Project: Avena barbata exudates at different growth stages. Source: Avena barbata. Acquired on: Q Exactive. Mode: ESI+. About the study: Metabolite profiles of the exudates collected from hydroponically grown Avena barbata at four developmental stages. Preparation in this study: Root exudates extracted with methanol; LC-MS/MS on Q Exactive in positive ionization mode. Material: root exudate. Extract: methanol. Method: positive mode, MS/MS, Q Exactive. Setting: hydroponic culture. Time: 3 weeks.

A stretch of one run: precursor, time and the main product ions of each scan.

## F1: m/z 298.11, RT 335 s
m/z (Th)  Relative intensity
87.0449  3.25
114.0555  3.65
130.9391  3.63
132.0659  5.67
152.0571  100.00
153.0620  3.01
187.0016  11.96
262.1084  5.48
280.1189  16.92

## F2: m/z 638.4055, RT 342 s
m/z (Th)  Relative intensity
134.0605  66.50
152.0710  83.25
153.0747  2.85
638.4067  100.00

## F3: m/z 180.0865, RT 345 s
m/z (Th)  Relative intensity
60.0455  23.80
84.0453  5.75
88.0402  12.52
102.0557  38.57
103.0397  4.26
107.0500  6.20
108.0452  3.00
120.0661  100.00
126.0556  4.47
148.0609  6.58
162.0766  19.36
180.0872  75.29

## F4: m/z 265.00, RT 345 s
m/z (Th)  Relative intensity
223.9774  54.84
241.9881  100.00
256.0039  31.13

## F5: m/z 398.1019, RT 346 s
m/z (Th)  Relative intensity
142.0331  9.16
170.0273  13.51
196.0434  6.10
205.1434  7.93
211.0720  49.90
241.0289  9.53
249.0700  15.56
277.0650  78.47
278.0673  6.86
305.0597  44.46
352.0975  14.53
362.0826  12.63
380.0920  100.00
381.0952  12.07

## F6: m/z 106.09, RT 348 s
m/z (Th)  Relative intensity
58.0662  73.05
88.0766  8.06
89.0844  13.44
106.0870  100.00

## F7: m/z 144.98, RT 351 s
m/z (Th)  Relative intensity
62.9301  10.89
85.0293  9.59
97.0292  3.51
103.9563  6.93
121.9667  100.00
144.9824  4.22

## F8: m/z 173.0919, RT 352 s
m/z (Th)  Relative intensity
57.0711  2.30
72.0817  2.95
84.0453  14.92
85.0294  2.57
85.0656  1.92
114.0555  2.05
115.0398  2.15
116.1077  4.13
123.1175  3.66
132.0660  2.80
137.0714  9.27
155.0818  5.06
156.0660  25.44
173.0927  100.00

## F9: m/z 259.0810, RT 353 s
m/z (Th)  Relative intensity
69.0345  35.55
81.0344  3.38
85.0292  7.89
97.0292  100.00
98.0325  3.49
99.0448  3.17
109.0292  3.18
115.0397  3.01
127.0395  15.66
145.0499  5.81
193.0499  3.53
198.1859  7.79
241.0710  3.66

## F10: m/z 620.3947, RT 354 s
m/z (Th)  Relative intensity
134.0605  82.47
135.0639  3.11
152.0710  100.00
153.0745  3.40
205.1593  4.92
451.3222  3.26
620.3961  97.41

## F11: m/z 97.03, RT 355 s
m/z (Th)  Relative intensity
53.0033  3.60
69.0345  17.75
70.0660  1.16
71.0137  0.60
97.0292  100.00

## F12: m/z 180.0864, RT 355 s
m/z (Th)  Relative intensity
60.0455  21.98
84.0453  5.16
88.0401  12.88
102.0557  38.21
103.0397  5.11
107.0498  8.36
120.0661  100.00
126.0555  4.01
148.0608  5.97
162.0766  18.02
180.0872  73.93

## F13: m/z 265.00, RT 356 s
m/z (Th)  Relative intensity
184.1702  4.42
185.1735  9.70
223.9774  46.46
241.9880  100.00
256.0037  32.20

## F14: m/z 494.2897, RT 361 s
m/z (Th)  Relative intensity
134.0605  83.30
141.1138  4.22
152.0710  100.00
153.0746  3.86
307.2056  3.71
325.2161  4.83
353.9372  4.37
494.2915  89.31

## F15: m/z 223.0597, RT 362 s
m/z (Th)  Relative intensity
69.0345  26.42
97.0292  100.00
109.0292  5.97
118.0869  12.01
121.0654  4.79
125.0238  10.28
127.0395  16.92
147.0656  3.42
149.0239  10.52
149.0603  6.62
177.0552  8.57
193.0504  10.23
205.0498  7.29
223.0612  6.78

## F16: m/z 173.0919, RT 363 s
m/z (Th)  Relative intensity
57.0346  2.90
84.0453  38.87
85.0292  7.23
91.0398  3.91
96.0452  4.13
114.0557  2.55
115.0395  4.90
126.0557  2.90
137.0714  15.92
138.0553  3.45
155.0819  5.18
156.0659  50.54
157.0697  2.96
173.0926  100.00

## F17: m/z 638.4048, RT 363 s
m/z (Th)  Relative intensity
134.0605  70.12
152.0710  92.53
153.0744  4.14
205.1595  2.90
469.3326  2.85
638.4066  100.00

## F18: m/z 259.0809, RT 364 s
m/z (Th)  Relative intensity
69.0345  34.18
85.0293  8.24
97.0292  100.00
98.0325  3.34
109.0290  3.18
127.0395  14.83
145.0500  5.71
193.0503  4.23
241.0713  3.06

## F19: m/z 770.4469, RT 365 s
m/z (Th)  Relative intensity
106.0868  3.13
134.0605  87.11
152.0710  100.00
153.0744  3.83
770.4490  76.95

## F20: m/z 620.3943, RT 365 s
m/z (Th)  Relative intensity
134.0604  77.54
135.0638  3.11
152.0709  94.34
153.0747  3.54
205.1591  4.82
620.3957  100.00

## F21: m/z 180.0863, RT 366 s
m/z (Th)  Relative intensity
60.0454  24.40
84.0452  5.34
88.0401  11.25
102.0557  39.70
103.0397  5.59
120.0661  100.00
126.0554  3.99
148.0608  6.12
162.0766  18.16
180.0871  71.48

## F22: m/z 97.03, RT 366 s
m/z (Th)  Relative intensity
53.0033  3.02
69.0345  16.26
70.0661  1.07
71.0137  0.74
97.0292  100.00

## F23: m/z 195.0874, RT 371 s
m/z (Th)  Relative intensity
82.0534  1.91
89.0605  9.25
103.0396  2.66
110.0719  6.25
122.0718  10.07
133.0863  3.05
150.0666  9.17
154.9779  1.98
166.0615  2.51
167.0932  29.69
168.0972  1.37
172.9891  1.37
178.0616  8.72
195.0882  100.00

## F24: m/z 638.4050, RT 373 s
m/z (Th)  Relative intensity
134.0605  78.32
135.0639  3.27
152.0710  96.88
153.0746  4.06
205.1593  2.97
638.4067  100.00

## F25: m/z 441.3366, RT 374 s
m/z (Th)  Relative intensity
119.0861  5.11
173.1331  8.07
175.1487  8.54
185.1330  8.55
187.1487  9.54
199.1487  14.09
203.1437  19.41
205.1593  15.23
223.1699  15.44
253.1960  5.54
405.3167  10.45
423.3271  91.36
424.3308  17.20
441.3379  100.00

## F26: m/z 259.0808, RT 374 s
m/z (Th)  Relative intensity
69.0345  35.84
81.0344  3.14
85.0293  8.20
97.0292  100.00
98.0325  3.66
99.0449  3.20
109.0292  3.80
127.0395  16.13
145.0500  6.30
193.0501  3.80
241.0708  3.19

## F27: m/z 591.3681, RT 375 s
m/z (Th)  Relative intensity
105.0342  10.67
187.1486  11.05
199.1487  8.97
203.1437  11.39
205.1593  19.32
223.1697  16.66
227.1436  18.73
423.3273  26.73
433.3116  9.50
441.3376  29.66
451.3220  22.50
469.3327  43.43
573.3584  8.91
591.3696  100.00

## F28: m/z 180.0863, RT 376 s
m/z (Th)  Relative intensity
55.0190  4.64
60.0455  24.52
84.0454  6.09
88.0402  11.87
102.0557  38.89
103.0397  10.86
119.0497  3.70
120.0661  100.00
121.0700  3.70
126.0555  4.09
147.0446  6.74
148.0610  6.62
162.0766  19.62
180.0873  76.12

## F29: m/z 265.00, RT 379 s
m/z (Th)  Relative intensity
170.1544  3.46
223.9774  42.96
241.9880  100.00
256.0037  30.67

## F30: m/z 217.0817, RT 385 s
m/z (Th)  Relative intensity
72.0817  32.64
109.0402  5.78
110.0482  5.44
139.0506  28.88
153.0663  16.36
155.0702  4.15
157.0612  69.78
158.0648  3.14
173.0813  7.68
181.0612  95.95
182.0648  5.93
199.0720  61.72
200.0744  3.33
217.0826  100.00

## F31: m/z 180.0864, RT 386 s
m/z (Th)  Relative intensity
55.0190  4.69
60.0455  23.57
84.0453  6.02
85.0292  3.24
88.0401  10.43
102.0557  38.70
103.0397  32.62
104.0429  3.12
120.0661  100.00
126.0556  3.72
147.0442  6.19
148.0609  5.99
162.0765  17.90
180.0872  74.76

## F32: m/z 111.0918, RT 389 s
m/z (Th)  Relative intensity
69.0708  1.26
70.0410  19.52
70.0661  12.76
111.0923  100.00

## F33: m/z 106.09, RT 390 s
m/z (Th)  Relative intensity
58.0662  78.86
88.0766  10.39
89.0843  11.65
106.0869  100.00

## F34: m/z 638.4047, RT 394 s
m/z (Th)  Relative intensity
134.0605  60.69
152.0711  81.35
153.0743  3.48
469.3312  2.66
638.4069  100.00

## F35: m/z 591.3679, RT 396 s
m/z (Th)  Relative intensity
105.0344  10.61
187.1489  13.11
203.1438  11.35
205.1593  24.13
223.1697  21.45
227.1434  20.84
231.1742  8.69
405.3156  9.17
423.3275  31.47
433.3120  13.50
441.3378  35.40
451.3223  27.54
469.3330  56.84
591.3698  100.00

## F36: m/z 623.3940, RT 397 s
m/z (Th)  Relative intensity
105.0342  12.38
119.0862  5.54
120.0448  4.89
121.1018  5.15
187.1487  5.12
199.1484  5.89
205.1594  10.17
223.1695  9.95
227.1439  7.07
315.2339  6.31
423.3274  4.59
451.3222  13.26
469.3332  19.84
623.3962  100.00

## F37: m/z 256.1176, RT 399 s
m/z (Th)  Relative intensity
60.0455  100.00
90.0558  13.95
137.0601  3.92
177.0551  4.53
238.1081  3.41
256.1186  50.83

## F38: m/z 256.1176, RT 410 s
m/z (Th)  Relative intensity
60.0455  100.00
90.0558  14.21
137.0600  3.96
177.0553  4.55
238.1076  3.45
256.1185  56.05

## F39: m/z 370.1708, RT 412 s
m/z (Th)  Relative intensity
57.0709  8.19
85.0657  19.43
141.0186  8.95
159.1020  87.11
160.1053  5.22
177.1126  100.00
178.1162  5.77
335.1347  7.21

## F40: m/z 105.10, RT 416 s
m/z (Th)  Relative intensity
58.0661  11.44
60.0819  100.00
61.0852  5.65

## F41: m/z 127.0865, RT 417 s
m/z (Th)  Relative intensity
58.0661  3.74
68.0504  3.77
70.0661  15.36
84.0817  34.11
109.0767  86.08
127.0871  100.00

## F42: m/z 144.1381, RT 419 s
m/z (Th)  Relative intensity
55.0553  12.68
62.0611  70.12
62.9302  7.72
83.0864  16.26
86.0609  4.64
102.9691  4.55
103.9564  5.46
120.9794  3.86
121.9667  100.00
138.9899  5.04
144.1388  16.41

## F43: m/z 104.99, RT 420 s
m/z (Th)  Relative intensity
58.0662  10.81
60.0819  100.00
61.0853  5.80

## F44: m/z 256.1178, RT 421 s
m/z (Th)  Relative intensity
60.0455  100.00
90.0558  12.99
137.0601  3.66
177.0550  4.59
238.1078  3.27
256.1185  53.91

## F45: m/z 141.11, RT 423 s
m/z (Th)  Relative intensity
58.0662  5.47
71.0615  4.29
74.0973  2.12
85.0770  25.32
98.0721  16.43
98.9761  8.68
112.0876  51.17
113.0911  2.27
116.9865  11.11
117.9904  2.07
118.9680  1.95
119.0191  2.77
134.9971  9.81
141.1139  100.00

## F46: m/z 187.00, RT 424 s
m/z (Th)  Relative intensity
83.0866  5.61
88.0225  49.32
104.9931  100.00

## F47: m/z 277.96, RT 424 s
m/z (Th)  Relative intensity
57.0709  3.77
104.9930  100.00
149.0239  27.81
157.0501  11.43
215.1401  3.05

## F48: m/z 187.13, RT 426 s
m/z (Th)  Relative intensity
83.0864  6.47
88.0224  48.27
104.9930  100.00
187.1269  65.58

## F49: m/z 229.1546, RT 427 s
m/z (Th)  Relative intensity
55.0553  3.36
70.0661  40.77
83.0865  10.01
86.0975  6.30
101.0605  4.95
111.0446  3.89
116.0713  15.30
129.0552  6.28
147.0655  3.67
229.1554  100.00

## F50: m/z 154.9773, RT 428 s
m/z (Th)  Relative intensity
69.9620  6.39
95.0612  13.45
131.9619  59.91
149.9725  100.00
154.9778  7.70

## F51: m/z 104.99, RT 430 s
m/z (Th)  Relative intensity
58.0662  29.35
60.0818  100.00
61.0851  5.48

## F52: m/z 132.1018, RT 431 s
m/z (Th)  Relative intensity
60.0455  16.92
72.0455  3.33
72.0818  8.11
86.0973  100.00
87.1007  3.74
88.0768  3.31
114.0920  16.49
115.0954  3.08
132.1024  5.62

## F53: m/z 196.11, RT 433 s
m/z (Th)  Relative intensity
113.9511  3.15
131.9619  35.21
138.0554  24.27
149.9724  45.97
154.9778  100.00
155.9815  3.98
172.9885  76.90
173.9917  3.45

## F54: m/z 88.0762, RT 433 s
m/z (Th)  Relative intensity
58.0661  0.93
70.0662  24.45
72.0454  6.73
72.0818  10.34
88.0766  100.00

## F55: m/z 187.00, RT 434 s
m/z (Th)  Relative intensity
83.0864  8.51
88.0224  57.28
104.9930  100.00
142.0689  3.34

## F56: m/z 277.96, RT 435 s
m/z (Th)  Relative intensity
57.0710  4.24
104.9931  100.00
149.0238  33.28
157.0502  13.43
166.0541  4.03
215.1400  5.33

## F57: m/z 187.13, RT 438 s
m/z (Th)  Relative intensity
83.0866  10.05
88.0224  66.75
104.9930  54.49
105.0487  2.17
142.0687  4.51
187.1267  100.00

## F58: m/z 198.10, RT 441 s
m/z (Th)  Relative intensity
74.0974  12.76
100.0764  3.26
105.0342  38.77
106.0376  6.02
116.9725  12.74
131.9959  11.57
138.0553  5.41
140.0797  6.76
157.9751  32.30
175.9858  100.00
179.0705  3.87
198.0962  10.20

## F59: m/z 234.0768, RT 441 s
m/z (Th)  Relative intensity
88.0225  2.73
112.0740  17.55
144.9935  75.20
193.0252  2.76
211.0357  3.32
217.1078  7.64
234.0776  100.00

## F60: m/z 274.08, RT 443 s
m/z (Th)  Relative intensity
56.9659  8.17
129.1026  5.59
157.0974  3.85
185.0619  4.71
203.0333  20.64
214.0603  7.38
232.0717  100.00
234.0773  4.97
250.0823  65.82
256.1300  98.19
257.1322  7.04
274.0824  50.98

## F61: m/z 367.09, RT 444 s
m/z (Th)  Relative intensity
59.0615  100.00
309.0414  11.58

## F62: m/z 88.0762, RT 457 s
m/z (Th)  Relative intensity
70.0662  25.34
72.0454  8.05
72.0818  17.26
88.0766  100.00

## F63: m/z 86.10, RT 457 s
m/z (Th)  Relative intensity
53.0034  13.44
56.0506  6.77
57.0585  19.19
58.0662  11.44
69.0710  92.24
86.0974  100.00

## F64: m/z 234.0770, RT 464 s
m/z (Th)  Relative intensity
112.0740  16.52
144.9936  72.61
217.1075  12.77
234.0776  100.00

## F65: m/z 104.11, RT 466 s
m/z (Th)  Relative intensity
58.0663  39.26
59.0696  1.32
60.0819  12.03
86.0608  1.25
104.1078  100.00

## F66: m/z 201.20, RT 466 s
m/z (Th)  Relative intensity
61.0772  2.07
101.1081  2.39
102.0922  5.95
112.0377  2.79
114.0557  2.08
118.9681  6.26
133.9917  6.00
150.9581  1.96
159.9708  14.90
177.9812  49.10
178.9827  2.58
184.1713  3.85
201.1968  100.00

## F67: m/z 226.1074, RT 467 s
m/z (Th)  Relative intensity
60.0455  100.00
90.0559  11.99
107.0499  4.97
190.0869  4.11
208.0974  3.33
226.1081  38.11

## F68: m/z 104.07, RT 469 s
m/z (Th)  Relative intensity
58.0663  100.00
60.0819  5.97
104.0714  26.05

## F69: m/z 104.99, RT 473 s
m/z (Th)  Relative intensity
58.0662  100.00
59.0696  7.31

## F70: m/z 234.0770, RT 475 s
m/z (Th)  Relative intensity
88.0223  3.01
112.0741  18.92
144.9934  68.70
173.0813  4.81
210.8989  3.58
217.1076  15.70
234.0776  100.00

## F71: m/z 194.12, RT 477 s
m/z (Th)  Relative intensity
58.0662  4.48
59.0502  2.54
89.0606  11.93
107.0708  0.74
133.0863  4.27
135.0445  14.81
149.0598  0.79
194.1182  100.00

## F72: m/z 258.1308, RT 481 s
m/z (Th)  Relative intensity
58.0661  7.73
123.1180  2.29
155.0684  25.24
171.0634  57.96
258.1318  100.00

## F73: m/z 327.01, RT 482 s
m/z (Th)  Relative intensity
98.9849  100.00
145.0502  3.05
174.9927  54.88
251.0006  22.60
327.0096  3.74

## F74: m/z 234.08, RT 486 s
m/z (Th)  Relative intensity
112.0740  15.56
144.9935  65.48
173.0817  3.28
210.8995  2.95
217.1077  13.02
234.0776  100.00

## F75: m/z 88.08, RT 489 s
m/z (Th)  Relative intensity
70.0661  23.74
72.0453  6.92
72.0817  12.94
88.0765  100.00

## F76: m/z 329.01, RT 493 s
m/z (Th)  Relative intensity
98.9849  100.00
174.9926  32.81
176.9896  14.31
251.0000  6.41
252.9979  14.23
306.0410  6.96

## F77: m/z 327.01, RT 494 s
m/z (Th)  Relative intensity
98.9849  100.00
174.9927  51.66
251.0005  17.03
327.0095  3.88

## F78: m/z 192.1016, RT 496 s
m/z (Th)  Relative intensity
59.0501  2.62
98.0607  1.69
107.0499  6.29
133.0653  20.73
134.0683  1.40
145.0652  16.37
145.1000  1.56
147.0810  6.23
157.0650  4.00
161.0841  2.15
162.0918  9.62
174.0919  10.16
175.0760  3.63
192.1024  100.00

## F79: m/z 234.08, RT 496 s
m/z (Th)  Relative intensity
112.0739  14.11
144.9934  62.21
173.0814  3.46
210.8991  3.81
217.1077  13.16
234.0777  100.00

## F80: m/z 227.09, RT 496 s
m/z (Th)  Relative intensity
60.0455  100.00
61.0488  4.31
90.0558  11.44
107.0497  4.53
167.0547  5.75
190.0869  3.68
208.0980  3.60
227.0865  9.55

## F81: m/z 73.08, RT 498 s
m/z (Th)  Relative intensity
56.0506  100.00
73.0770  53.96

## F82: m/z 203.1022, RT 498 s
m/z (Th)  Relative intensity
95.0611  2.58
102.0922  4.10
107.0609  1.20
125.0715  20.74
138.0554  3.36
149.0711  4.42
155.0820  10.53
157.0499  2.05
167.0820  37.40
168.0851  2.71
179.9786  3.60
185.0927  31.52
186.0960  1.95
203.1032  100.00

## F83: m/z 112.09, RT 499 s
m/z (Th)  Relative intensity
70.0661  100.00
95.0612  29.61
112.0876  5.25

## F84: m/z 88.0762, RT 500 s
m/z (Th)  Relative intensity
70.0661  23.08
72.0454  7.35
72.0818  12.59
88.0766  100.00

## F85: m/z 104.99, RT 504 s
m/z (Th)  Relative intensity
56.0506  16.67
58.0662  86.76
60.0819  81.07
61.0117  81.20
70.0662  57.83
86.0612  7.63
88.0765  100.00

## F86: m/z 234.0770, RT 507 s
m/z (Th)  Relative intensity
112.0740  16.66
144.9935  69.73
173.0815  2.50
217.1077  7.32
234.0778  100.00

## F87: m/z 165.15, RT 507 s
m/z (Th)  Relative intensity
88.1067  69.73
101.0090  4.64
119.0195  32.57
120.0815  6.18
121.9761  7.96
124.0248  8.91
133.1276  3.60
137.0300  8.54
142.0353  100.00
143.0366  14.88
148.1274  70.26
149.1310  5.18
160.0459  17.00
160.9601  3.91

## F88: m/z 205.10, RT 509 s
m/z (Th)  Relative intensity
116.0536  3.19
119.9792  10.21
142.0355  13.34
144.0812  3.38
146.0606  21.23
149.0238  18.63
159.0922  4.52
163.9689  66.55
181.9795  38.26
188.0712  100.00
189.0744  7.90

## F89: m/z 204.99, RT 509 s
m/z (Th)  Relative intensity
119.9792  12.44
142.0353  8.93
146.0604  16.96
149.0238  20.32
159.0920  3.62
163.9689  66.85
181.9794  39.50
188.0711  100.00
189.0745  4.41

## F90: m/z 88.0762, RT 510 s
m/z (Th)  Relative intensity
70.0661  25.34
72.0454  8.44
72.0818  20.40
88.0766  100.00

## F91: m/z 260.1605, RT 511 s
m/z (Th)  Relative intensity
83.0615  3.96
84.0454  8.13
86.0972  47.17
101.0717  8.62
129.0665  4.00
130.0505  16.36
132.1022  25.54
147.0768  85.60
197.1294  34.52
219.0176  6.65
242.1504  100.00
243.1341  66.21
244.1372  3.84
260.1612  54.35
